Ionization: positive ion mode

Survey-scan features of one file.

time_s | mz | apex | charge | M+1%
769 | 142.986 | 1.4e1 | - | -
770 | 429.313 | 5.2e1 | - | -
770 | 143.957 | 5.2e1 | - | -
770 | 112.512 | 2.4e1 | - | -
771 | 101.071 | 1.7e1 | - | -
771 | 178.984 | 1.3e1 | - | -
771 | 158.962 | 3.9e1 | - | -
772 | 184.983 | 4.7e1 | - | -
772 | 529.242 | 2.8e1 | - | -
772 | 137.967 | 1.9e1 | - | -
772 | 182.962 | 4.6e1 | - | -
773 | 489.258 | 3.4e1 | - | -
773 | 363.303 | 1.2e1 | - | -
774 | 509.273 | 2.3e1 | - | -
774 | 138.970 | 1.6e1 | - | -
774 | 491.278 | 1.3e1 | - | -
774 | 142.991 | 1.4e1 | - | -
775 | 529.251 | 1.9e1 | - | -
776 | 509.283 | 3.2e1 | - | -
776 | 145.952 | 2.8e1 | - | -
777 | 223.986 | 1.9e1 | - | -
777 | 157.079 | 1.9e1 | - | -
778 | 385.286 | 4.6e1 | - | -
778 | 154.971 | 3.4e1 | - | -
778 | 139.986 | 7.1e1 | - | -
780 | 137.963 | 1.5e1 | - | -
780 | 125.964 | 1.5e1 | - | -
782 | 186.966 | 4.1e1 | - | -
782 | 712.449 | 3.0e1 | - | -
782 | 465.219 | 5.9e1 | - | -
782 | 711.456 | 5.2e1 | - | -
782 | 165.983 | 2.6e1 | - | -
782 | 693.445 | 1.8e1 | - | -
782 | 429.312 | 1.7e1 | - | -
782 | 144.980 | 1.6e1 | - | -
783 | 659.349 | 4.7e1 | - | -
783 | 464.225 | 1.8e1 | - | -
783 | 874.517 | 2.9e1 | - | -
783 | 117.954 | 1.4e1 | - | -
784 | 101.067 | 2.0e1 | - | -
784 | 117.963 | 1.5e1 | - | -
785 | 100.008 | 2.1e1 | - | -
785 | 140.950 | 1.7e1 | - | -
785 | 113.963 | 2.8e1 | - | -
785 | 138.980 | 1.9e1 | - | -
786 | 182.961 | 4.0e1 | - | -
786 | 158.960 | 3.9e1 | - | -
786 | 243.884 | 3.1e1 | - | -
787 | 165.979 | 1.9e1 | - | -
787 | 145.951 | 2.3e1 | - | -
787 | 284.903 | 1.3e1 | - | -
788 | 143.961 | 4.9e1 | - | -
788 | 101.007 | 1.3e1 | - | -
788 | 531.399 | 7.8e1 | - | -
788 | 466.216 | 2.8e1 | - | -
789 | 465.216 | 5.3e1 | - | -
789 | 549.400 | 4.2e1 | - | -
789 | 890.532 | 3.1e1 | - | -
789 | 465.711 | 2.9e1 | - | -
789 | 659.366 | 1.4e1 | - | -
789 | 896.489 | 7.0e1 | 1 | 35
789 | 873.505 | 3.8e1 | 1 | 63
789 | 113.013 | 2.8e1 | - | -
789 | 145.955 | 2.5e1 | - | -
789 | 712.461 | 2.5e1 | - | -
792 | 111.518 | 4.5e1 | - | -
792 | 245.885 | 1.9e1 | - | -
792 | 186.967 | 3.5e1 | - | -
792 | 113.014 | 2.8e1 | - | -
792 | 128.949 | 1.6e1 | - | -
792 | 385.278 | 1.5e1 | - | -
793 | 115.963 | 3.3e1 | - | -
794 | 165.985 | 2.3e1 | - | -
794 | 157.086 | 2.1e1 | - | -
795 | 117.959 | 1.4e1 | - | -
796 | 154.973 | 2.3e1 | - | -
796 | 141.953 | 4.1e1 | - | -
796 | 158.957 | 3.8e1 | - | -
796 | 144.985 | 1.3e1 | - | -
797 | 143.958 | 6.0e1 | - | -
797 | 101.069 | 2.4e1 | - | -
797 | 186.982 | 2.8e1 | - | -
797 | 113.011 | 2.3e1 | - | -
798 | 182.958 | 5.3e1 | - | -
798 | 165.985 | 2.6e1 | - | -
798 | 140.957 | 1.7e1 | - | -
799 | 337.264 | 2.3e1 | - | -
800 | 138.969 | 1.9e1 | - | -
800 | 111.521 | 3.8e1 | - | -
800 | 154.969 | 2.4e1 | - | -
800 | 100.011 | 1.9e1 | - | -
802 | 182.967 | 4.4e1 | - | -
802 | 140.953 | 1.8e1 | - | -
802 | 487.354 | 1.7e1 | - | -
803 | 145.954 | 2.4e1 | - | -
803 | 142.990 | 1.9e1 | - | -
804 | 128.950 | 1.7e1 | - | -
805 | 117.956 | 1.2e1 | - | -
805 | 774.496 | 1.2e1 | - | -
805 | 125.969 | 1.2e1 | - | -
